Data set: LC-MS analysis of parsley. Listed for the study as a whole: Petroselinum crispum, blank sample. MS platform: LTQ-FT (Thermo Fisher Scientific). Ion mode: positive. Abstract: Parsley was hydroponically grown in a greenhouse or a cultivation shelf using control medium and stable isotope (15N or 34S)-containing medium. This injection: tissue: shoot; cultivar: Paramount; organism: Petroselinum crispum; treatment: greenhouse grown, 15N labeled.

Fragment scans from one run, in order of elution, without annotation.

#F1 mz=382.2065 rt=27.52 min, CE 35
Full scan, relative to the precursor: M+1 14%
149.012, 136; 150.859, 74; 167.066, 371; 203.043, 60; 217.015, 66; 234.124, 217; 235.054, 310; 236.988, 78; 251.978, 999; 253.109, 490;
292.350, 218; 293.103, 482; 311.273, 81; 328.302, 238; 329.073, 101; 346.207, 138; 346.895, 85; 364.317, 163

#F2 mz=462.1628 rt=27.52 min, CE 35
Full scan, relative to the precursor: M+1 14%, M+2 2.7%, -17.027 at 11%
166.988, 311; 233.021, 184; 249.005, 121; 282.798, 139; 287.070, 321; 301.346, 157; 315.184, 999; 320.938, 155; 340.957, 261; 365.214, 389;
403.182, 209; 404.181, 107; 417.151, 163; 426.796, 235; 427.813, 741; 444.038, 109; 445.152, 960; 453.867, 114

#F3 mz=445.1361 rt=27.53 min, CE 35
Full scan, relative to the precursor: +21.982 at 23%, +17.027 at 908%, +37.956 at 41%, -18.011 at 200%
197.226, 171; 211.185, 82; 231.118, 96; 252.165, 105; 283.176, 339; 299.170, 171; 305.166, 122; 306.957, 222; 321.242, 124; 323.343, 86;
327.106, 94; 345.198, 204; 357.121, 75; 392.260, 90; 401.235, 623; 427.218, 999; 428.390, 60; 429.023, 77

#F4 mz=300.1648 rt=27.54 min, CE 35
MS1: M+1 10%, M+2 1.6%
102.981, 41; 120.932, 999; 282.695, 533

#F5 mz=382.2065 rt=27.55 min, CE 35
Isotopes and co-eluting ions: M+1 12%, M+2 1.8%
148.987, 114; 166.948, 367; 214.870, 90; 234.118, 436; 235.100, 243; 250.940, 68; 251.986, 999; 253.110, 792; 292.837, 614; 307.161, 88;
328.949, 299; 338.293, 66; 341.689, 51; 347.165, 131; 350.151, 56; 352.330, 62; 364.040, 238; 364.957, 202

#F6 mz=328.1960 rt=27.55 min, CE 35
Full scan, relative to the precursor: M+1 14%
103.065, 63; 120.898, 999; 239.041, 212; 240.139, 87; 309.226, 46; 310.247, 83

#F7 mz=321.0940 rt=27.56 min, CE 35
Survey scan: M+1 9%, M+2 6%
145.006, 110; 199.034, 86; 217.160, 97; 218.236, 135; 219.132, 156; 226.867, 78; 230.975, 146; 250.212, 82; 251.245, 111; 255.041, 189;
257.209, 247; 263.020, 124; 274.268, 81; 277.138, 175; 285.319, 119; 291.210, 107; 301.101, 109; 303.249, 999

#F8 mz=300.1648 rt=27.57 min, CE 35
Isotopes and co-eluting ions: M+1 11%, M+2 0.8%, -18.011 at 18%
102.916, 51; 120.957, 999; 286.156, 57

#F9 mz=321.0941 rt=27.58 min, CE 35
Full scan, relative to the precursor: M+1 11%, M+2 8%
157.146, 72; 158.047, 69; 159.064, 67; 186.951, 65; 200.949, 103; 216.990, 84; 219.058, 195; 230.973, 64; 253.039, 60; 255.096, 87;
260.875, 96; 275.210, 126; 285.040, 152; 291.180, 115; 294.091, 60; 301.036, 61; 303.115, 999; 312.185, 85

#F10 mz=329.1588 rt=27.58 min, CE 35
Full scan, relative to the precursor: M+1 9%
102.917, 96; 121.009, 999; 122.040, 392; 147.063, 84; 149.075, 46; 155.072, 44; 167.114, 88; 197.238, 60; 199.074, 89; 235.034, 46;
241.132, 107; 250.817, 226; 252.912, 312; 269.951, 47; 283.229, 171; 293.170, 54; 310.337, 724; 311.218, 632

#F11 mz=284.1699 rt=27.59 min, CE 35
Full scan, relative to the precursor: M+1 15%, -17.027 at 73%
95.070, 115; 104.908, 94; 121.049, 70; 164.935, 75; 167.056, 78; 231.017, 101; 233.204, 79; 239.155, 350; 242.116, 107; 247.116, 103;
248.069, 301; 248.977, 384; 265.159, 204; 266.214, 479; 267.202, 177; 267.885, 70; 270.158, 999; 275.277, 204

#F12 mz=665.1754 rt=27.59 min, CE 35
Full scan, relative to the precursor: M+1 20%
239.029, 414; 326.718, 114; 377.409, 72; 392.902, 154; 463.050, 91; 467.524, 84; 483.215, 333; 503.241, 236; 519.406, 77; 531.532, 72;
533.770, 95; 534.414, 93; 535.274, 322; 603.361, 95; 617.142, 98; 619.623, 139; 623.592, 118; 647.396, 999
